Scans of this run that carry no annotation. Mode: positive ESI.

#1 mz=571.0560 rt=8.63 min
571.0540=100; 568.5439=6; 303.9925=5; 256.0818=5; 568.3570=5; 186.1235=5; 272.1125=5; 360.7763=5; 371.2545=5; 387.2908=4; 404.9831=4; 415.8333=4; 118.9734=4; 283.2852=4

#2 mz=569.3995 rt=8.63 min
186.1228=100; 284.2968=56; 226.9451=55; 282.2695=51; 157.1044=39; 238.9910=38; 566.5527=36; 305.8821=33; 274.7524=27; 147.0016=26; 505.2664=26; 563.0298=26; 81.0330=25; 496.8270=25

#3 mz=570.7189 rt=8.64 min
570.7193=100; 568.5749=20; 175.1287=7; 117.0894=7; 197.0545=6; 283.8791=5; 383.2613=5; 186.1154=5; 316.7104=5; 430.8301=4; 320.9738=4; 405.2085=4; 519.2751=4; 298.7840=4

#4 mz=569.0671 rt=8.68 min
310.3080=100; 252.8746=92; 467.3125=72; 173.1832=65; 283.2614=65; 99.0404=57; 242.8440=57; 157.0988=55; 281.2923=53; 298.2673=53; 299.3011=53; 326.3053=53; 566.5793=53; 168.0407=52

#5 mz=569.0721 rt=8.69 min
282.2726=100; 565.5671=93; 566.5692=70; 507.2673=64; 549.8720=63; 310.3179=56; 175.1302=54; 352.8024=54; 357.1413=47; 157.0932=46; 168.0384=46; 184.1257=46; 219.0791=44; 505.3402=43

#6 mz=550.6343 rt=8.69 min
550.6326=100; 298.3475=11; 184.8858=3; 117.0829=3; 327.2174=3; 216.9220=2; 130.8925=2; 547.5616=2; 80.9454=2; 197.1534=2; 190.9052=2; 111.1156=2; 178.9656=2; 204.9885=2

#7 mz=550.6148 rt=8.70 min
298.3489=100; 547.4837=21; 299.3453=20; 341.3704=18; 268.2659=16; 308.3730=16; 480.9393=16; 233.1674=15; 296.2668=15; 494.3874=14; 89.0572=14; 178.1700=12; 185.0459=12; 384.7310=12

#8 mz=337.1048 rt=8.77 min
337.1009=100; 271.9205=5; 179.1754=4; 166.9820=4; 167.0687=4; 282.2833=4; 169.0319=3; 142.1198=3; 310.9226=3; 172.9808=3

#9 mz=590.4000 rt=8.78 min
264.2690=100; 587.5466=81; 590.4014=59; 576.5696=47; 588.5526=35; 282.2820=20; 236.2352=12; 265.2711=9; 252.2701=8; 588.3887=7; 184.8884=6; 81.0282=6; 546.5581=5; 302.8223=5

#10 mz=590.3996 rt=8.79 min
587.5449=100; 264.2688=82; 590.4045=77; 576.5718=47; 588.5479=42; 236.2357=34; 252.2668=16; 265.2724=9; 588.3964=7; 224.2352=7; 282.2787=6; 254.2473=5; 157.0995=4; 587.3040=4

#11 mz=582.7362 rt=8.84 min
117.0908=100; 186.1214=78; 565.5759=50; 273.1911=45; 87.0453=44; 535.5168=37; 215.1431=36; 564.5668=35; 247.8314=34; 99.0410=33; 185.8849=30; 547.5668=30; 465.8713=29; 375.2157=28

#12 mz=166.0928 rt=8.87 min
166.0963=100; 124.0876=75; 125.0707=8; 84.0439=5; 123.0735=5; 164.1223=4; 148.0850=4; 107.0564=4; 107.0104=4; 149.0907=4

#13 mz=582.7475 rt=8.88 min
117.0924=100; 579.6699=56; 186.1242=55; 247.8243=42; 244.1638=41; 175.1316=39; 81.0310=38; 275.9167=37; 385.2142=37; 579.3533=37; 282.2753=35; 248.8489=34; 371.2389=34; 184.8888=33

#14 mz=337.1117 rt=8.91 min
169.0327=100; 295.1309=91; 136.0869=60; 170.9705=55; 279.1395=55; 145.0863=53; 249.0854=53; 172.1378=49; 184.8915=40; 294.3172=38; 186.0272=34; 256.7830=34

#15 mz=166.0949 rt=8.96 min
124.0872=100; 166.0967=87; 125.0846=21; 148.0856=16; 84.0434=11; 83.0624=7; 84.0793=7; 126.0742=6; 84.0606=5; 131.0494=5; 107.0203=5; 85.0390=4; 149.0790=4; 150.9821=4

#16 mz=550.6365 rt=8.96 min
550.6292=100; 298.3467=7; 299.3472=4; 296.3362=3; 190.9031=2; 472.4253=2; 548.8651=1; 99.0802=1; 284.2622=1; 199.1040=1; 252.8770=1; 486.2674=1; 215.9298=1; 245.9259=1

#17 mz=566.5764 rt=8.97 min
282.2793=100; 310.3104=90; 566.5726=34; 311.3136=26; 299.3085=25; 327.3346=21; 309.3261=18; 283.2847=18; 281.2947=17; 563.3764=6; 328.3418=5; 310.2723=5; 352.7942=4; 299.2709=4

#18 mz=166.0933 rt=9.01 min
166.0963=100; 124.0864=89; 125.0810=11; 148.0751=6; 84.0436=5; 107.0496=4; 131.0489=4; 135.0530=4; 139.0882=4; 151.0713=3

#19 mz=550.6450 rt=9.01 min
298.3435=100; 299.3428=40; 548.3467=33; 80.9480=33; 313.1848=26; 295.1774=24; 190.8944=20; 369.9551=20; 212.0382=18; 491.3650=18; 468.3387=17; 281.1327=16; 296.3223=16; 549.0341=16

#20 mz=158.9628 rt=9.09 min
90.9764=100; 86.0600=8; 128.9603=8; 135.9656=7

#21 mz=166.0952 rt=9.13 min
166.0960=100; 124.0870=65; 125.0870=10; 97.0751=7; 126.0724=6; 84.0436=5; 85.0481=5; 123.0896=4; 126.1470=4; 138.0590=4; 120.0763=4; 122.0712=4; 119.9750=3; 124.0571=3

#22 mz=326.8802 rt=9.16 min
90.9753=100; 158.9633=52; 261.8881=24; 238.8743=11; 235.9004=11; 233.9068=11; 309.2178=10; 255.1171=9; 203.0701=8; 325.2050=8; 269.1332=8; 279.8981=7; 90.9535=7; 231.0750=7

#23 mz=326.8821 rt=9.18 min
90.9763=100; 158.9651=43; 325.1563=13; 159.9641=9; 108.9889=7; 235.1099=6; 253.1057=6; 135.1177=5; 190.9009=5; 260.0597=5; 269.9110=5; 325.2111=5; 171.9930=5; 261.8998=5

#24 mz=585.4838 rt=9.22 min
585.4857=100; 582.3687=15; 582.8677=13; 80.9458=10; 248.8644=8; 559.8685=7; 583.3721=7; 312.3185=5; 249.8575=5; 472.7756=5; 123.1176=5; 184.8905=5; 267.8745=5; 504.7067=5

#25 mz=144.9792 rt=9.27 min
121.9657=100; 144.9810=32; 131.9599=12; 123.9637=11; 122.9658=5

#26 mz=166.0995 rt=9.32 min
166.0972=100; 124.0873=71; 125.0748=13; 148.0883=10; 107.0626=6; 140.9889=5; 80.9509=5; 123.0800=4; 149.0668=4; 85.0468=4; 126.0676=4; 83.0594=4; 138.0789=3; 151.0683=3

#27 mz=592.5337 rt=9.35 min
311.2943=100; 589.5105=47; 265.2497=33; 312.2947=20; 247.2399=15; 590.5137=13; 311.2451=7; 590.4019=7; 283.2615=7; 149.1305=6; 589.3795=5; 81.0711=5; 162.9056=5; 266.2539=5

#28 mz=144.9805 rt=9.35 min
121.9653=100; 144.9832=29; 131.9610=16; 123.9652=10; 117.9771=2; 122.9774=2

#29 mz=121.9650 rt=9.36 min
121.9663=100; 95.0596=11

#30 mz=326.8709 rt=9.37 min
90.9770=100; 158.9612=62; 190.8994=15; 233.9032=9; 191.0210=8; 158.9056=8; 123.0779=7; 198.0852=7; 209.9078=7; 244.8859=7; 325.2138=7; 91.9782=7; 279.8979=7; 283.1575=7

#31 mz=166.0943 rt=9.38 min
166.0963=100; 124.0872=95; 148.0856=9; 125.0868=8; 107.0140=6; 84.0473=5; 150.0665=5; 122.0669=4; 78.0603=4; 120.0799=4; 109.0798=4; 82.0462=3; 126.0852=3; 80.9524=3

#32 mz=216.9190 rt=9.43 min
90.9778=100; 82.9453=39; 80.9494=30; 160.0884=28; 147.0880=27; 121.0756=25; 200.0766=25

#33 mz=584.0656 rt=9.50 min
584.0618=100; 582.3736=76; 184.8873=23; 565.5242=18; 581.3239=18; 283.2543=17; 352.7909=17; 123.1130=15; 470.7346=15; 318.8780=15; 581.2911=15; 293.2113=14; 213.1023=14; 469.9608=14

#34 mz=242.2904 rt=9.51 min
90.9774=100; 107.9669=70; 197.9866=35; 190.9846=31; 86.1032=30; 184.8851=30; 181.0479=29; 76.9367=27; 200.1117=27; 184.8659=26; 140.0696=24; 106.9375=23; 197.1081=23

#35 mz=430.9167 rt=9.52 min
226.9521=100; 429.3111=22; 90.9759=18; 184.8884=16; 429.2756=16; 158.9619=15; 226.0972=12; 91.9830=8; 225.1437=8; 229.9543=8; 313.1445=8; 137.0596=7; 391.0152=7; 133.0765=7

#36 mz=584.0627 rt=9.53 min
582.3677=100; 584.0596=95; 80.9486=39; 242.8533=38; 273.1791=28; 315.9651=25; 343.2256=24; 444.6750=24; 140.0755=23; 535.9063=23; 208.9597=22; 309.2874=22; 303.2231=21; 537.5385=20

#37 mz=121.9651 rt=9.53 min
121.9653=100; 83.0346=19

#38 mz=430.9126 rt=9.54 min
226.9503=100; 90.9747=45; 429.2866=45; 158.9619=23; 428.3007=21; 184.8890=15; 206.8974=13; 361.9949=11; 429.2303=11; 173.1066=10; 262.0765=10; 191.9054=8; 227.9559=8; 104.0064=7

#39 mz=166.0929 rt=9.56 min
124.0865=100; 125.0930=23; 84.0464=15; 125.0738=14; 150.0692=9; 104.9283=5; 107.0575=5; 148.1136=5; 83.0590=4; 82.0272=4; 108.0012=4

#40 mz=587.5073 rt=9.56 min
311.2927=100; 584.4020=87; 584.0665=70; 226.9517=62; 585.0657=49; 263.2360=48; 216.9206=46; 583.9669=41; 298.9730=38; 83.0494=34; 149.1291=32; 235.1551=31; 332.2772=30; 284.9100=30

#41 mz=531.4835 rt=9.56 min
226.9500=100; 531.4828=51; 158.9629=35; 90.9748=31; 119.0897=11; 437.8240=11; 382.2413=9; 526.0478=9; 197.1402=9; 460.9862=8; 529.2424=8; 234.1413=8; 163.1384=7; 317.8790=7

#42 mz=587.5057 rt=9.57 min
587.5007=100; 311.2957=11; 216.9237=6; 226.9506=5; 331.2557=4; 170.0263=4; 584.7251=4; 265.2549=4; 82.9475=3; 332.2578=3; 585.3755=3; 213.1808=3; 584.3866=3; 585.4520=3

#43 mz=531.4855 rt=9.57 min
531.4858=100; 226.9512=46; 158.9622=11; 90.9745=7; 171.1153=5; 213.9843=4; 284.8179=4; 487.0445=4; 332.0298=4; 529.2673=4; 134.1139=3; 291.0571=3; 529.3840=3; 195.9705=3

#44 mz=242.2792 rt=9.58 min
242.2831=100; 85.1021=19; 184.8903=7; 87.9759=6; 107.9646=6; 179.9786=6; 195.9742=6; 90.9786=5; 203.0956=5; 213.9892=5; 200.0856=5; 224.1556=4

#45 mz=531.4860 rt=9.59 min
531.4855=100; 226.9507=29; 158.9624=8; 90.9761=6; 394.9626=3; 410.8705=2; 262.2085=2; 126.1001=2; 154.0798=2; 315.9551=2; 133.1020=2; 267.2327=2; 337.0270=2; 463.9668=2

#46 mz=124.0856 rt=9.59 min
124.0868=100; 83.0606=2; 107.0611=1; 84.0543=1; 81.0616=1

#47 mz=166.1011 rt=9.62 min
166.0971=100; 124.0863=75; 125.0765=7; 148.0866=6; 84.0427=5; 148.0547=4; 121.0512=3; 125.1113=3; 104.9883=3; 147.0904=2; 149.0763=2; 81.0416=2; 150.0863=2; 126.1115=2

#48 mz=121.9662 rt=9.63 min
121.9668=100; 103.9497=9; 105.0689=8

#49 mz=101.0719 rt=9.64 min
101.0700=100; 100.1093=13; 100.0746=5; 101.0417=4

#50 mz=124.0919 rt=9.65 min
83.0581=100; 84.0513=34; 84.0371=25; 116.9713=22; 122.0806=22

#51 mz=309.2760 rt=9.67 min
111.1178=100; 309.2722=60; 172.9828=52; 193.0898=43; 140.9703=41; 266.1238=40; 307.1805=40; 184.8692=37; 142.1292=32; 179.1013=30; 269.0064=29; 152.0980=27; 196.9656=27; 204.1823=27

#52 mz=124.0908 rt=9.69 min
83.0587=100; 84.0428=54

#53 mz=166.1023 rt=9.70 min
124.0871=100; 125.0865=18; 84.0414=10; 125.0693=8; 86.0558=7; 148.0588=5; 84.0806=5; 136.0987=5; 81.0420=4; 149.0851=4; 107.0598=4; 80.0783=3; 148.0903=3

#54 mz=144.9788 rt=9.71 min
121.9655=100; 144.9813=26; 131.9606=15; 122.9684=3; 123.9657=2

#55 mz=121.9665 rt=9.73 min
121.9650=100; 83.0619=5

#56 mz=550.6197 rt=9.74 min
298.3470=100; 299.3439=58; 296.3380=29; 258.8925=25; 298.1996=22; 215.9861=20; 448.1071=20; 547.2978=20; 216.8937=18; 268.2218=18; 333.2442=18; 490.8961=18; 325.2324=18; 316.8503=17

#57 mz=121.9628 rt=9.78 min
121.9645=100; 83.0594=15; 114.9793=6

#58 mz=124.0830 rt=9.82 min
124.0864=100; 83.0609=2

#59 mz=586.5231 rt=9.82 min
586.5217=100; 540.4845=10; 416.4023=6; 583.3642=6; 583.8852=5; 414.3767=4; 255.9209=4; 541.4874=4; 250.2501=4; 331.2659=4; 352.8955=3; 181.1637=3; 226.9524=3; 123.0413=3

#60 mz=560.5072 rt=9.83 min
560.5095=100; 514.4628=17; 90.9760=14; 158.9627=12; 390.3723=10; 326.8810=9; 226.9533=9; 515.4742=9; 264.2753=7; 284.8179=7; 125.0991=6; 259.2181=6; 91.9803=5; 479.4957=5

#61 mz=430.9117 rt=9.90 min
226.9512=100; 429.3315=19; 158.9647=19; 90.9745=15; 428.3155=9; 265.0686=8; 429.2558=8; 229.1339=7; 184.8854=7; 96.9223=7; 295.9425=6; 428.2688=6; 304.0775=6; 323.1279=5

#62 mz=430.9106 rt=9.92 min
226.9513=100; 90.9770=39; 158.9620=13; 429.3379=10; 311.2928=10; 298.9712=7; 167.0755=7; 223.1067=7; 296.9751=6; 111.0024=6; 155.1393=6; 429.2910=6; 314.9982=6; 104.9905=5

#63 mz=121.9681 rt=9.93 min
121.9688=100; 96.0720=9

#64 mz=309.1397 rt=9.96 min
307.1494=100; 307.1214=69; 307.1812=63; 237.0976=60; 168.0770=58; 213.9636=54; 269.0080=44; 175.0367=38; 110.0974=37; 193.9863=31

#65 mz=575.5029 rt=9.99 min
575.4997=100; 573.3481=15; 101.0742=14; 183.0549=12; 572.4532=11; 573.3961=11; 321.1839=10; 392.1071=10; 186.1107=10; 441.2248=9; 510.3827=9; 438.8215=8; 111.0784=8; 573.2893=8

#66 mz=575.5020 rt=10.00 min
575.5021=100; 573.3591=24; 573.4905=11; 226.9494=9; 560.5963=9; 172.0889=7; 251.1927=6; 371.1684=6; 573.2904=6; 133.9756=6; 158.9605=6; 397.0312=5; 292.9394=5; 415.9857=5

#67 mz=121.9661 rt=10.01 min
121.9652=100; 83.0595=6

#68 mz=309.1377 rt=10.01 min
307.1583=100; 200.1158=56; 232.1134=42; 80.9474=39; 268.0643=36; 294.0025=36; 195.9777=34; 249.1695=31; 250.1819=30; 307.2723=28; 114.1023=25

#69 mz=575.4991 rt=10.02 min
575.5034=100; 573.3602=12; 573.4509=8; 404.9969=7; 200.9480=6; 205.1093=5; 573.5643=4; 411.2016=4; 438.9581=4; 139.0737=4; 177.0929=4; 337.2323=4; 528.2013=4; 76.0751=3

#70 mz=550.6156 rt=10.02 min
298.3474=100; 299.3479=28; 548.6007=13; 90.9775=12; 547.9186=11; 311.3033=10; 296.2570=10; 546.5859=10; 530.7676=9; 296.9912=9; 216.9265=8; 383.1781=8; 140.9390=8; 279.1850=8

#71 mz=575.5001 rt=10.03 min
575.5011=100; 573.3883=10; 573.3452=9; 90.9796=5; 572.4244=5; 371.1685=4; 537.3407=4; 255.1210=4; 322.2116=4; 433.2222=4; 573.0165=4; 97.1004=4; 334.2092=4; 145.0218=4

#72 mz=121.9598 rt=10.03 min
77.0367=100; 107.0697=74; 98.9505=63

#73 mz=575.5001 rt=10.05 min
575.5060=100; 573.5063=13; 573.3579=12; 309.1558=6; 573.8379=5; 440.9575=5; 385.4112=5; 87.0464=4; 528.3369=4; 291.2755=4; 95.0869=3; 269.9626=3; 80.9474=3; 270.1862=3

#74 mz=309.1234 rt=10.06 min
281.7838=100; 179.0599=91; 157.0876=66; 190.0675=53; 219.0842=53; 97.0624=51; 170.0702=49; 219.1393=43; 230.1066=43; 237.1011=43; 213.9782=36; 307.1829=36

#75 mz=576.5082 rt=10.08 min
576.5062=100; 123.0397=31; 158.9625=22; 557.5009=19; 472.1254=17; 363.0475=17; 90.9778=15; 574.5046=15; 327.1411=14; 417.2535=14; 301.0129=14; 411.0073=14; 509.1340=13; 573.3635=13

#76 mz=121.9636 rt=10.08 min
121.9648=100; 81.0439=9

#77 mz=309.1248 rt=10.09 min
95.0871=100; 107.0880=84; 241.0348=84; 307.1045=71; 189.0665=68; 307.1918=63; 253.2540=60; 153.0155=55; 181.0808=50; 207.1122=47; 210.1046=47; 222.9900=47; 172.9785=45

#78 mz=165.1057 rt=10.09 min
124.0854=100; 107.0607=12; 84.0450=7; 109.0801=6; 83.0638=5; 138.1057=5; 125.0732=5; 125.1030=5

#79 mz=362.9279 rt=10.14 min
226.9504=100; 158.9639=99; 90.9769=53; 193.0892=10; 227.9556=10; 304.1122=8; 319.0416=8; 80.9490=7; 195.1279=7; 307.2265=7; 222.9791=7; 361.1369=7; 319.9975=7; 217.2180=6

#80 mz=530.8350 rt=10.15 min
226.9520=100; 90.9775=25; 158.9628=16; 270.9519=7; 195.9757=7; 137.0577=7; 258.0122=7; 528.1691=6; 273.9505=6; 368.9531=6; 253.2922=5; 305.1703=5; 529.2749=5; 189.0645=5

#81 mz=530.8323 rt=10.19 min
226.9510=100; 158.9607=32; 294.9438=29; 90.9756=29; 227.9566=17; 397.9187=15; 362.9236=13; 368.9445=12; 425.0095=12; 155.9608=11; 436.9405=11; 226.9142=10; 414.9562=9; 270.9694=9

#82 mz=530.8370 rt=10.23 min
226.9524=100; 158.9662=28; 90.9742=26; 362.9165=10; 294.9458=9; 436.9462=8; 465.2569=8; 368.9584=7; 159.9670=6; 319.9825=6; 344.8652=6; 326.9773=5; 213.9811=5; 205.0824=5

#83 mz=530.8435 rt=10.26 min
226.9511=100; 158.9629=34; 90.9755=28; 362.9198=15; 216.9223=12; 247.9759=11; 397.0129=8; 204.9512=7; 300.9608=7; 329.1547=7; 258.9996=6; 327.1087=6; 529.1743=6; 178.0135=5

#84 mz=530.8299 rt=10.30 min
226.9510=100; 90.9757=14; 158.9637=13; 436.9318=10; 227.9590=9; 529.3251=8; 226.9170=7; 170.0312=6; 169.0429=5; 89.0583=5; 135.0028=4; 498.2426=4; 368.9363=4; 325.9876=4

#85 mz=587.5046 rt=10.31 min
587.5032=100; 494.8934=25; 316.9980=20; 244.9061=17; 226.8797=16; 226.9465=15; 554.3561=13; 186.9947=12; 287.0086=12; 256.9725=12; 235.9606=11; 337.9317=11; 349.1462=11; 506.9959=11

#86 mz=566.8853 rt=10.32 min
226.9492=100; 362.9232=36; 158.9636=30; 294.9346=23; 430.9048=22; 90.9758=14; 564.3428=12; 564.6146=10; 310.3144=9; 498.8802=9; 159.9656=8; 311.2917=7; 499.3994=7; 180.1162=6

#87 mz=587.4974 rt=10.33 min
587.5023=100; 494.9008=17; 352.8970=12; 305.2255=11; 226.9551=10; 170.0315=10; 195.9684=10; 311.1375=9; 321.9171=8; 584.5474=8; 173.0526=8; 193.0436=8; 193.0788=8; 446.9296=8

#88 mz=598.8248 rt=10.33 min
226.9475=100; 158.9644=58; 362.9266=49; 90.9780=36; 504.9209=31; 294.9424=15; 235.9623=15; 263.9626=14; 595.3144=13; 369.0007=12; 596.5895=12; 234.0244=10; 331.9409=10; 436.9657=10

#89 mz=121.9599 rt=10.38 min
121.9636=100; 81.4632=9

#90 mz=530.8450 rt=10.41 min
226.9519=100; 90.9783=35; 158.9652=24; 363.9305=8; 263.9661=7; 489.0018=7; 120.9884=7; 297.9681=6; 321.9186=6; 227.9566=6; 214.1142=6; 465.2496=6; 283.0129=5; 368.9576=5

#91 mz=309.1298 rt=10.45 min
309.1297=100; 90.9745=6; 176.0683=6; 173.9818=5; 90.9594=5; 307.1852=5; 213.9781=5; 251.0905=5; 267.0433=5; 260.0595=4; 188.1114=4; 241.0456=4; 249.0969=4; 172.0001=3

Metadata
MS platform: impact
Method: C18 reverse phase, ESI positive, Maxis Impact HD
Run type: blank
Study: Malawi Legume Study
Tags: Stool, metabolomics
